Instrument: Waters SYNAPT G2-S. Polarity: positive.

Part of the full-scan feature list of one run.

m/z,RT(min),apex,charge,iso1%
135.044,8.16,1.3e2,-,-
175.133,8.24,9.9e2,-,-
101.964,8.24,4.8e2,-,-
245.100,8.24,3.3e2,-,-
299.181,8.24,3.1e2,-,-
159.117,8.24,2.5e2,-,-
383.304,8.24,2.0e2,-,-
367.244,8.30,1.4e3,-,-
351.212,8.30,6.1e2,-,-
142.984,8.30,4.5e2,-,-
295.225,8.30,4.4e2,-,-
111.090,8.30,4.1e2,-,-
244.883,8.30,2.2e2,-,-
125.963,8.30,1.9e2,-,-
241.177,8.38,1.0e3,-,-
143.959,8.38,8.3e2,-,-
271.186,8.38,5.6e2,-,-
138.979,8.38,4.8e2,-,-
321.203,8.38,4.2e2,-,-
141.935,8.38,2.0e2,-,-
140.986,8.38,1.5e2,-,-
286.309,8.43,2.1e3,-,-
320.255,8.43,1.6e3,-,-
117.959,8.43,1.6e3,-,-
385.176,8.43,1.2e3,1,36
243.883,8.43,9.1e2,-,-
479.185,8.43,2.6e2,-,-
229.067,8.43,2.5e2,-,-
436.343,8.49,1.0e3,-,-
283.263,8.49,8.3e2,-,-
329.209,8.49,6.4e2,-,-
279.231,8.49,5.8e2,-,-
218.108,8.49,1.8e2,-,-
249.182,8.57,1.1e3,-,-
102.954,8.57,8.6e2,-,-
161.096,8.57,7.5e2,-,-
293.209,8.57,7.4e2,-,-
142.991,8.57,2.9e2,-,-
100.510,8.63,1.1e3,-,-
293.206,8.63,7.0e2,-,-
263.197,8.63,6.2e2,-,-
182.961,8.63,3.8e2,-,-
347.126,8.63,2.0e2,-,-
133.063,8.70,1.9e3,-,-
335.218,8.70,1.8e3,-,-
379.244,8.70,1.0e3,-,-
215.889,8.70,8.0e2,-,-
163.075,8.70,6.8e2,-,-
156.042,8.70,5.7e2,-,-
133.974,8.70,5.4e2,-,-
105.034,8.70,5.2e2,-,-
167.986,8.70,4.5e2,-,-
133.929,8.70,4.1e2,-,-
430.388,8.76,1.7e3,-,-
165.990,8.76,1.1e3,-,-
143.981,8.76,6.5e2,-,-
329.207,8.76,4.3e2,-,-
145.954,8.76,4.0e2,-,-
605.385,8.76,3.8e2,-,-
277.211,8.84,1.3e3,-,-
279.192,8.84,8.0e2,-,-
219.174,8.84,7.5e2,-,-
277.214,8.90,1.1e3,-,-
319.223,8.90,5.0e2,-,-
269.205,8.90,4.3e2,-,-
551.324,8.96,1.4e3,-,-
508.380,8.96,8.1e2,-,-
350.253,8.96,5.8e2,-,-
175.094,8.96,4.5e2,-,-
126.960,9.04,1.2e3,-,-
162.906,9.04,2.1e2,-,-
327.249,9.09,1.8e3,-,-
265.251,9.09,1.4e3,-,-
321.239,9.09,1.1e3,-,-
291.228,9.17,1.1e3,-,-
366.240,9.17,9.7e2,-,-
551.426,9.17,6.6e2,-,-
245.879,9.17,5.6e2,-,-
398.238,9.17,4.7e2,-,-
140.995,9.17,3.7e2,-,-
399.212,9.23,2.3e3,-,-
282.279,9.23,1.2e3,-,-
619.432,9.23,1.1e3,-,-
345.201,9.23,5.3e2,-,-
349.234,9.23,5.2e2,-,-
551.435,9.23,3.7e2,-,-
226.160,9.31,8.7e2,-,-
242.846,9.31,5.5e2,-,-
401.150,9.31,5.4e2,-,-
305.244,9.37,1.5e3,-,-
220.111,9.37,7.9e2,-,-
284.812,9.37,6.8e2,-,-
263.236,9.37,5.1e2,-,-
174.089,9.37,4.9e2,-,-
517.368,9.43,2.0e3,-,-
195.122,9.43,1.2e3,-,-
343.130,9.43,1.1e3,-,-
622.467,9.43,1.0e3,-,-
151.096,9.43,9.2e2,-,-
533.341,9.43,5.1e2,-,-
707.487,9.43,4.5e2,-,-
187.144,9.43,4.1e2,-,-
447.268,9.51,1.5e3,-,-
343.072,9.51,1.5e3,-,-
187.126,9.51,1.4e3,-,-
379.111,9.51,8.9e2,-,-
421.230,9.51,5.6e2,-,-
181.071,9.51,4.6e2,-,-
157.083,9.51,4.3e2,-,-
193.132,9.51,4.2e2,-,-
152.022,9.51,3.9e2,-,-
155.154,9.51,3.1e2,-,-
540.796,9.51,3.0e2,-,-
373.230,9.57,2.2e3,-,-
301.074,9.57,1.7e3,-,-
405.171,9.57,1.3e3,-,-
114.066,9.57,1.3e3,-,-
138.054,9.57,1.2e3,-,-
389.206,9.57,1.1e3,-,-
531.383,9.57,1.0e3,-,-
319.260,9.57,7.8e2,-,-
245.136,9.57,6.4e2,-,-
359.104,9.57,6.0e2,-,-
664.516,9.57,5.6e2,-,-
395.086,9.57,5.5e2,-,-
104.070,9.57,5.4e2,-,-
285.132,9.57,5.0e2,-,-
329.096,9.57,4.1e2,-,-
361.241,9.57,3.6e2,-,-
346.787,9.57,3.2e2,-,-
430.244,9.57,3.1e2,-,-
504.751,9.57,3.0e2,-,-
200.862,9.65,2.0e3,-,-
663.461,9.65,2.0e3,-,-
575.408,9.65,1.3e3,-,-
185.114,9.65,1.1e3,-,-
201.073,9.65,1.1e3,-,-
339.249,9.65,1.0e3,-,-
268.849,9.65,8.9e2,-,-
213.146,9.65,8.7e2,-,-
427.295,9.65,7.6e2,-,-
187.094,9.65,5.6e2,-,-
318.123,9.65,5.2e2,-,-
303.104,9.65,5.0e2,-,-
320.862,9.65,4.9e2,-,-
445.166,9.65,4.7e2,-,-
114.091,9.65,4.5e2,-,-
515.355,9.65,4.0e2,-,-
399.246,9.65,3.9e2,-,-
274.096,9.65,3.7e2,-,-
185.888,9.65,3.6e2,-,-
362.760,9.65,3.6e2,-,-
665.297,9.65,3.1e2,-,-
623.283,9.65,2.8e2,-,-
172.095,9.65,2.7e2,-,-
415.280,9.70,1.7e3,-,-
216.836,9.70,1.5e3,-,-
360.242,9.70,1.3e3,-,-
232.810,9.70,6.7e2,-,-
239.088,9.70,6.6e2,-,-
284.822,9.70,6.4e2,-,-
216.922,9.70,5.3e2,-,-
489.193,9.70,4.5e2,-,-
378.735,9.70,4.4e2,-,-
457.293,9.70,4.4e2,-,-
258.820,9.70,4.1e2,-,-
352.895,9.70,4.0e2,-,-
359.199,9.70,3.3e2,-,-
141.066,9.70,3.2e2,-,-
301.787,9.70,2.6e2,-,-
190.108,9.70,2.4e2,-,-
427.302,9.78,1.7e3,-,-
199.180,9.78,1.2e3,-,-
284.815,9.78,9.7e2,-,-
368.775,9.78,7.8e2,-,-
215.088,9.78,7.2e2,-,-
224.028,9.78,6.1e2,-,-
557.092,9.78,5.4e2,-,-
207.110,9.78,5.3e2,-,-
384.842,9.78,5.2e2,-,-
369.257,9.78,4.6e2,-,-
401.140,9.78,3.9e2,-,-
343.170,9.78,3.7e2,-,-
373.216,9.78,3.3e2,-,-
153.066,9.78,3.2e2,-,-
383.275,9.84,1.8e3,-,-
361.145,9.84,1.7e3,-,-
471.325,9.84,8.6e2,-,-
136.021,9.84,7.3e2,-,-
300.787,9.84,6.6e2,-,-
353.263,9.84,4.6e2,-,-
577.243,9.84,4.5e2,-,-
376.214,9.84,4.2e2,-,-
221.115,9.84,3.1e2,-,-
182.189,9.84,3.1e2,-,-
229.156,9.84,2.2e2,-,-
236.166,9.90,8.8e2,-,-
226.158,9.90,8.1e2,-,-
352.806,9.90,7.0e2,-,-
250.178,9.90,5.7e2,-,-
